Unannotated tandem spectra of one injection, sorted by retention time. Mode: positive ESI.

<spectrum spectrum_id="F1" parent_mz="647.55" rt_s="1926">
<moz>182.2119 196.9462 201.2203 239.1115 243.2276 244.2880 295.0729 335.2428 337.2009 369.2445 385.3057 386.2880 387.3984 388.4531</moz>
<y>5 5 7 4 13 6 8 5 5 4 51 68 100 14</y>
</spectrum>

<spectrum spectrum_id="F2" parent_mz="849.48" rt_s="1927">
<moz>385.2399 387.2796 388.2896 389.4503 549.5004 575.5413 576.6245 577.6068 645.5612 647.4802 648.5341 649.5210 650.4990 831.4871</moz>
<y>3 9 2 3 3 5 3 3 5 100 54 71 3 3</y>
</spectrum>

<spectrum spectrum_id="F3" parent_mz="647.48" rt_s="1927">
<moz>181.0867 185.0855 187.0864 197.0908 225.1674 239.1783 243.1594 317.7079 330.8026 337.3553 385.3735 386.3692 387.2643 388.3514</moz>
<y>4 5 6 9 4 4 14 5 4 9 18 15 100 10</y>
</spectrum>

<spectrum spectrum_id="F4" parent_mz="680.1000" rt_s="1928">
<moz>567.2989 618.8940 620.0240 623.2480 624.6094 636.6135 642.5286 643.4186 646.6542 661.3226 662.3608 663.4515 669.8585 671.1824</moz>
<y>8 12 7 23 14 9 7 10 6 100 32 42 7 7</y>
</spectrum>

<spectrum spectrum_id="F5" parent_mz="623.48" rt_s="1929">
<moz>181.1128 183.1965 195.0418 201.2291 206.9998 211.1172 213.1714 221.2401 225.1519 239.0242 313.2216 361.4061 363.2703 364.3652</moz>
<y>9 11 10 13 9 16 10 9 12 15 100 14 93 9</y>
</spectrum>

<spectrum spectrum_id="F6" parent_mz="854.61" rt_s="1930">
<moz>291.2931 485.3137 528.4507 529.4086 551.5208 578.8414 579.5881 580.6287 793.2617 822.5948 823.6171 835.6428 837.3244 838.4373</moz>
<y>11 4 6 4 6 4 11 6 5 94 43 4 100 15</y>
</spectrum>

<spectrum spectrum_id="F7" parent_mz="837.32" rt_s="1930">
<moz>265.1828 335.1577 343.2714 353.1620 387.4515 397.2779 485.1562 557.3171 647.7751 661.3205 730.4185 749.3655 775.7139 793.3121</moz>
<y>52 97 56 98 68 65 88 58 46 42 74 53 54 100</y>
</spectrum>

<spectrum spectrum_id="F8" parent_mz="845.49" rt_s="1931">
<moz>385.3689 643.4609 645.4781 646.5864 783.5198</moz>
<y>12 3 100 12 4</y>
</spectrum>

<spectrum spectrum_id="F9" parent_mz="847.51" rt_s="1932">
<moz>243.2224 335.3750 385.2723 386.3289 387.3677 455.3634 645.5305 646.6108 647.5488 648.6271 784.4455</moz>
<y>2 2 11 3 10 2 51 51 100 20 3</y>
</spectrum>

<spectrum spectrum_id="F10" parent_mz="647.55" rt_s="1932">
<moz>183.0640 191.0214 197.1255 203.0448 213.0582 234.8587 243.2159 257.1262 335.3702 337.3556 385.2716 386.2519 387.3639 388.4091</moz>
<y>6 6 6 8 13 7 20 6 12 11 65 59 100 11</y>
</spectrum>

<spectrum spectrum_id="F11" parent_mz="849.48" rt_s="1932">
<moz>387.3444 388.3411 389.4556 549.6813 575.5309 645.5368 647.5195 648.5705 649.5479 650.6339</moz>
<y>9 3 2 2 2 3 100 46 49 4</y>
</spectrum>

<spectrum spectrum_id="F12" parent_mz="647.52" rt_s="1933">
<moz>185.2101 201.2562 215.1239 229.2099 243.1712 245.1858 267.1733 336.6772 337.3851 385.3590 386.4321 387.3730 388.3353 631.0306</moz>
<y>9 6 5 3 16 8 3 3 5 15 14 100 13 3</y>
</spectrum>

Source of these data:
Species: Pelagomonas sp.
MS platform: LTQ XL
Preparation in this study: Total lipid extracts of phytoplankton cultures analysed by LC-MS on an LTQ XL in positive ion mode.
This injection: method: LTQ XL, positive mode; medium: iron-free medium; extract: total lipid extract; strain: CCMP1756
Project: Eukaryotic marine phytoplankton cultures total lipid extracts positive mode
